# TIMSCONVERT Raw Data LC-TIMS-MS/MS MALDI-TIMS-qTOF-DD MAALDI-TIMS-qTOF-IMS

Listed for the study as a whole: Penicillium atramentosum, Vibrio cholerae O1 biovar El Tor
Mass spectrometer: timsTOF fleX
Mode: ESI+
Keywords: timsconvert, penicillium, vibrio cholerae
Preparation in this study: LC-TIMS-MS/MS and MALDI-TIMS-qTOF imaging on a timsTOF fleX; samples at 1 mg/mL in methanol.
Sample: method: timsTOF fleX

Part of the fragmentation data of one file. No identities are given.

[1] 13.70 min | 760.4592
mz,intensity
95.0498,10
105.0687,23
105.0703,46
105.0719,89
105.0735,21
131.0711,10
132.0771,12
133.0815,22
133.0870,17
133.0888,23
133.0906,11
141.0941,15
147.0804,15
147.0823,18
161.0965,17
165.0923,11
177.1189,9
209.1161,10
217.1442,14
429.1089,9
625.3262,17
640.3808,11
691.2352,12
691.2975,11
758.4166,13
760.4590,73
760.4634,49
760.4677,100

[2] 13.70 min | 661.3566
mz,intensity
127.0391,18
389.2375,14
459.1877,6
591.2155,6
595.3264,6
640.3768,14
643.3234,10
645.3852,13
651.3687,8
657.3392,4
659.2975,7
659.3463,3
661.3483,55
661.3523,24
661.3564,75
661.3604,100
661.3645,21

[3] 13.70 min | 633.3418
mz,intensity
104.9780,3
127.0409,6
139.0760,7
155.0685,3
156.0757,7
156.0777,3
199.0952,10
411.2295,2
456.2329,4
498.1758,5
505.1768,6
563.3826,5
607.3469,5
631.3909,10
633.3341,31
633.3381,64
633.3420,100
633.3460,24
633.3500,24

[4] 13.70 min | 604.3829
mz,intensity
101.0645,19
121.0640,33
121.0675,36
121.0710,14
163.0761,25
163.1145,18
164.0806,19
177.1315,31
177.1483,12
178.1340,20
199.0952,14
207.1009,64
263.1624,36
263.1676,100
264.1863,11
313.1634,14
475.2343,21
475.2411,17
476.2372,13
477.3173,12
531.3029,22
532.2941,12
587.3679,16
602.3954,21
604.3907,58

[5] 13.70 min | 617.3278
mz,intensity
371.1030,6
604.3984,5
609.3424,100
610.3414,48
611.2593,3
611.3491,14
611.3569,6
612.3498,7
614.3536,5
615.3175,3
617.3261,11
617.3340,10

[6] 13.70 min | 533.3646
mz,intensity
372.9959,1
531.3539,4
533.3629,13
533.3665,97
533.3702,100

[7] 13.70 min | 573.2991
mz,intensity
127.0373,27
507.3243,23
527.9534,20
573.2943,34
573.3018,100
573.3056,27

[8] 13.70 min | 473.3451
mz,intensity
118.1245,8
123.1192,2
135.0448,18
399.2591,5
400.2575,16
415.3995,8
441.3262,6
473.3448,100

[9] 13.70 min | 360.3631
mz,intensity
119.0831,14
119.0882,24
120.0923,9
243.1005,10
301.2923,3
360.3628,100

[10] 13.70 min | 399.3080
mz,intensity
271.1642,9
291.2693,7
359.1279,1
375.1720,4
399.3065,22
399.3097,74
399.3128,100

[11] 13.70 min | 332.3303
mz,intensity
104.1071,1
119.0848,7
212.2425,8
240.2704,5
240.2729,25
240.2753,9
332.3327,100

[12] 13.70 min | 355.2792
mz,intensity
95.0868,6
309.2939,10
353.2764,4
355.2781,16
355.2811,55
355.2841,100

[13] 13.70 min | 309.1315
mz,intensity
133.0870,7
241.0475,4
266.1420,5
292.2004,5
309.1272,28
309.1299,25
309.1327,93
309.1355,100

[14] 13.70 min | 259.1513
mz,intensity
258.1441,32
259.1531,100
259.1709,19

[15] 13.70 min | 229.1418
mz,intensity
103.0536,13
197.0735,11
229.1396,26
229.1420,100
229.1444,100

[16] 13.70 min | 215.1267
mz,intensity
214.0928,12
214.1067,2
214.1275,10
215.0906,9
215.1230,20
215.1253,71
215.1277,72
215.1300,100
215.1369,15

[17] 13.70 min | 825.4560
mz,intensity
98.0372,7
107.9669,9
109.1012,8
111.0443,8
174.9990,9
186.0879,9
199.1376,6
214.1483,13
405.2747,8
519.4011,3
673.3747,3
685.2488,8
689.3959,6
747.4634,9
757.4725,4
765.4263,3
823.4716,5
823.5034,7
823.5215,8
823.5487,8
825.4454,17
825.4500,82
825.4545,47
825.4590,100
825.4636,35
825.4681,13

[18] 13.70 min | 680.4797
mz,intensity
130.1662,35
134.0915,33
257.2537,4
283.2771,18
398.2998,26
607.3936,20
663.4428,57
663.4591,100
664.4404,28
664.4567,57
664.4648,58
664.4811,15
665.4673,22
667.0010,8

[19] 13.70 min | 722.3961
mz,intensity
115.1159,31
126.0649,36
226.9561,13
294.9460,20
385.8063,21
429.2824,15
464.1688,19
519.1382,23
587.1343,10
655.2381,22
720.3273,26
720.4206,17
720.4672,22
722.3985,100

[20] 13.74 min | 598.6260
mz,intensity
598.4072,2
598.6237,30
598.6275,100
598.6314,54
598.6353,88
598.6391,21
598.6584,7
598.7203,2

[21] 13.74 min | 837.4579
mz,intensity
469.8205,13
685.4350,7
767.4255,17
782.9213,16
793.2755,17
814.4722,27
822.5015,19
826.4627,28
835.3315,19
835.3955,13
835.4731,5
837.4521,43
837.4567,37
837.4612,37
837.4658,100
837.4704,79

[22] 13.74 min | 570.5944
mz,intensity
268.3015,2
272.2191,2
479.5398,8
570.5883,34
570.5921,33
570.5959,82
570.5997,100

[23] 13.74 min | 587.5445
mz,intensity
128.1333,11
130.1536,14
130.1626,20
518.4579,7
587.5479,100

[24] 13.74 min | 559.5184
mz,intensity
100.1103,3
102.1301,6
200.2407,6
407.2463,3
559.5183,100

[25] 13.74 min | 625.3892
mz,intensity
101.0597,8
106.1096,3
121.0693,8
186.0836,8
209.1253,7
221.1186,5
229.1444,7
270.7298,2
427.2516,5
499.2733,3
612.4280,4
623.3599,5
623.4190,8
625.3855,31
625.3934,100

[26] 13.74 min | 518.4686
mz,intensity
109.1012,6
198.1554,4
211.1228,6
211.1871,9
516.0822,4
518.4651,13
518.4687,100
518.4723,27

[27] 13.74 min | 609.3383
mz,intensity
608.3598,1
609.1474,1
609.3424,100
609.3463,31
609.3698,1
609.3737,1

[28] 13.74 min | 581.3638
mz,intensity
105.0752,4
140.0804,5
456.1249,1
512.1945,3
513.0854,2
516.2653,3
579.3984,7
581.3666,100

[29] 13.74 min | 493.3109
mz,intensity
155.0725,9
156.0738,10
491.3496,6
493.3097,24
493.3132,100
493.3167,39

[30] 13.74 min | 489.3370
mz,intensity
214.9956,5
354.2751,5
487.3296,6
487.3610,4
489.3411,100
